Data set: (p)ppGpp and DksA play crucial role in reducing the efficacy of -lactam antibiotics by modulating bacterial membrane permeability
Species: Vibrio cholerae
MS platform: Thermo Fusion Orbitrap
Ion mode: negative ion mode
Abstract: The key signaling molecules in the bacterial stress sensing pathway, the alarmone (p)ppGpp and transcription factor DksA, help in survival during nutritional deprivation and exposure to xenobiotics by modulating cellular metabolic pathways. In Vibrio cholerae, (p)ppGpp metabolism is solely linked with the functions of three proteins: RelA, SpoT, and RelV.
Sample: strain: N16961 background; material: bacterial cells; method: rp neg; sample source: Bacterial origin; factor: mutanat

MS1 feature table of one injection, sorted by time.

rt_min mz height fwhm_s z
9.59 470.9886 4.0e4 32 -
9.59 432.9917 3.7e4 50 -
9.59 531.0260 3.6e4 48 -
9.59 416.9966 3.6e4 41 -
9.59 428.9972 3.6e4 39 -
9.59 565.0114 3.6e4 52 -
9.59 352.9840 3.4e4 41 -
9.59 508.9856 3.4e4 46 -
9.62 372.9905 6.9e4 27 -
9.62 587.0136 6.6e4 41 -
9.62 340.9841 6.4e4 36 -
9.62 569.0229 5.9e4 43 -
9.62 572.9980 5.5e4 36 -
9.62 633.0356 4.4e4 34 -
9.62 356.9792 4.1e4 43 -
9.62 449.1502 4.0e4 11 -
9.62 535.0012 3.8e4 48 -
9.65 285.1263 2.3e5 5 -
9.65 316.9480 1.4e5 144 -
9.65 323.2594 6.1e4 13 -
9.65 190.9284 6.1e4 149 -
9.65 581.0229 3.9e4 37 -
9.65 157.0117 3.6e4 118 -
9.65 529.0107 3.4e4 45 -
9.68 601.0293 5.9e4 41 -
9.68 549.0166 4.2e4 46 -
9.68 597.0178 3.5e4 50 -
9.71 194.0822 1.2e6 5 -
9.71 605.0043 5.9e4 36 -
9.71 437.0028 4.5e4 30 -
9.71 567.0073 4.5e4 36 -
9.71 683.0325 4.3e4 27 -
9.71 502.9950 4.3e4 48 -
9.71 631.0200 3.6e4 36 -
9.74 637.0105 6.3e4 34 -
9.74 619.0199 6.2e4 36 -
9.74 651.0262 5.6e4 32 -
9.74 669.0169 4.9e4 32 -
9.77 655.0012 5.0e4 30 -
9.77 390.9811 3.9e4 25 -
9.77 617.0042 3.8e4 37 -
9.77 622.9948 3.8e4 36 -
9.80 579.0076 3.5e4 39 -
9.80 590.9887 3.4e4 34 -
9.83 660.4612 5.8e4 37 -
9.83 599.0136 4.8e4 39 -
9.86 454.9937 3.8e4 36 -
9.86 584.9980 3.7e4 37 -
9.86 547.0014 3.7e4 39 -
9.86 487.0002 3.7e4 36 -
9.86 687.0075 3.6e4 30 -
9.92 266.1036 2.4e5 5 -
9.98 215.1653 1.8e5 5 -
9.98 787.4748 6.6e4 41 -
9.98 688.4942 4.4e4 45 -
10.04 233.1548 4.6e5 7 1
10.07 295.1375 6.9e4 16 1
10.13 283.1375 1.5e5 9 1
10.13 313.2385 9.8e4 9 -
10.13 293.1796 7.9e4 9 -
10.16 483.2730 4.2e4 37 1
10.19 719.4870 1.2e6 64 1
10.19 645.4504 1.2e5 53 1
10.19 850.4832 7.3e4 27 1
10.19 632.4301 4.1e4 21 1
10.22 714.5083 2.8e6 41 1
10.22 782.4956 2.6e5 41 1
10.22 772.4670 3.6e4 23 1
10.31 265.1481 2.3e7 9 1
10.31 333.1354 4.6e5 9 1
10.31 350.1256 1.1e5 9 -
10.31 401.1228 7.4e4 7 -
10.31 980.6640 3.8e4 7 1
10.31 323.1067 3.4e4 9 -
10.34 265.2017 3.6e4 7 -
10.37 299.2591 1.1e5 7 -
10.40 250.1450 2.4e5 5 -
10.40 309.1531 1.7e5 16 1
10.40 424.2471 1.7e5 7 -
10.40 704.4877 1.0e5 23 1
10.43 297.1532 1.4e7 11 1
10.43 365.1405 3.5e5 11 1
10.43 433.1279 6.3e4 11 1
10.43 382.1307 4.0e4 11 -
10.45 276.1607 4.0e5 5 -
10.48 243.1967 7.4e4 5 -
10.51 511.3043 4.5e4 11 -
10.54 450.2628 1.1e6 7 1
10.54 473.2827 2.6e5 14 1
10.54 747.5194 1.6e5 94 1
10.54 297.2436 8.5e4 7 -
10.54 518.2502 8.2e4 7 -
10.54 759.5186 4.8e4 42 1
10.54 455.2417 4.1e4 9 -
10.57 702.4721 3.8e4 12 1
10.60 309.1745 2.9e6 7 1
10.60 377.1617 6.8e4 7 -
10.60 785.4590 3.7e4 37 1
10.63 279.1637 4.2e4 11 -
10.66 269.2124 8.7e5 7 1
10.66 321.1741 7.0e4 9 -
10.66 337.1999 5.8e4 5 -
10.69 323.1686 1.6e5 21 1
10.72 481.2572 3.6e5 19 1
10.72 396.1463 5.0e4 12 1
10.72 369.1273 4.0e4 12 1
10.72 311.2360 3.6e4 14 1
10.75 311.1688 2.6e7 14 1
10.75 275.1689 7.9e5 11 1
10.75 379.1561 5.4e5 14 1
10.75 447.1436 8.2e4 14 1
10.78 353.2004 9.4e5 9 1
10.78 362.2467 4.6e4 5 -
10.78 311.0999 4.1e4 12 1
10.87 397.2266 4.8e5 9 1
10.87 421.2267 2.5e5 9 1
10.87 674.4767 7.4e4 16 1
10.93 717.4713 1.1e6 48 1
10.93 745.5026 7.5e5 62 1
10.93 754.4642 2.1e5 14 1
10.93 784.5118 3.5e4 44 1
10.96 686.4769 3.6e6 12 1
10.96 716.5242 4.8e5 42 1
10.96 441.2529 2.0e5 9 1
10.99 485.2792 6.7e4 9 -
11.02 361.1669 4.9e4 9 -
11.02 728.4486 4.3e4 18 1
11.04 293.1794 5.2e6 9 1
11.04 660.4611 8.4e5 16 1
11.04 337.1843 6.5e4 23 1
11.07 452.2783 1.1e6 7 1
11.07 271.2280 1.0e5 5 -
11.10 325.1844 2.0e7 16 1
11.13 393.1718 3.4e5 14 1
11.16 691.4558 1.7e5 55 1
11.16 742.5396 8.3e4 37 1
11.16 461.1593 4.5e4 14 1
11.19 666.0601 5.6e4 12 1
11.22 478.2940 6.3e5 7 1
11.22 758.4963 3.5e4 16 1
11.25 115.9205 5.0e5 53 -
11.25 690.5083 4.2e5 18 1
11.25 130.9440 3.2e5 58 -
11.25 671.4661 9.6e4 44 1
11.25 297.2437 6.1e4 7 -
11.28 728.5238 1.1e5 21 1
11.28 782.4958 4.4e4 20 1
11.31 658.4461 1.3e5 11 1
11.31 271.2280 6.8e4 7 -
11.31 91.0100 5.7e4 14 -
11.31 325.2544 5.3e4 5 -
11.34 714.5082 6.6e5 21 1
11.34 693.4714 3.2e5 52 -
11.40 209.0043 3.8e4 123 -
11.43 337.2057 3.9e5 11 1
11.46 351.2905 1.6e5 9 1
11.49 483.2730 5.2e5 11 1
11.52 339.2001 7.0e6 18 1
11.52 407.1875 6.6e4 21 1
11.61 688.4926 6.3e6 32 1
11.64 660.4613 4.6e5 21 -
11.64 68.9955 4.6e4 135 -
11.64 662.4663 3.6e4 18 -
11.67 381.2318 1.5e5 11 1
11.70 194.9886 4.7e4 77 -
11.73 756.4800 3.2e5 32 1
11.73 509.2887 2.2e5 11 1
11.73 694.4748 1.3e5 48 -
11.73 226.9949 5.8e4 75 -
11.76 751.4884 5.6e4 30 1
11.76 824.4677 5.3e4 20 1
11.76 241.0106 4.1e4 121 -
11.76 746.4517 3.5e4 20 1
11.79 100.9334 4.0e5 78 -
11.79 158.9784 2.1e5 54 1
11.79 645.4505 7.1e4 27 1
11.79 130.9924 4.8e4 77 -
11.79 117.9285 4.5e4 80 -
11.79 144.9917 3.9e4 108 -
11.79 632.4300 3.6e4 16 1
11.82 115.9205 7.3e5 48 -
11.82 130.9440 4.4e5 48 1
11.82 132.9233 1.4e5 59 -
11.82 818.4508 9.8e4 16 1
11.82 131.9442 5.3e4 66 -
11.82 425.2581 4.9e4 13 1
11.82 101.9336 4.7e4 62 -
11.82 176.9980 4.6e4 103 -
11.82 113.9261 4.0e4 62 -
11.82 886.4384 3.9e4 14 1
11.85 110.9756 7.8e4 54 -
11.85 116.9207 7.8e4 62 -
11.85 144.9233 6.9e4 59 -
11.85 99.9256 4.6e4 29 -
11.88 174.9560 1.9e6 30 1
11.88 304.9142 2.8e5 16 1
11.88 146.9612 1.2e5 29 -
11.88 160.8419 5.2e4 14 -
11.88 162.8390 5.1e4 18 -
11.88 166.9243 5.0e4 27 -
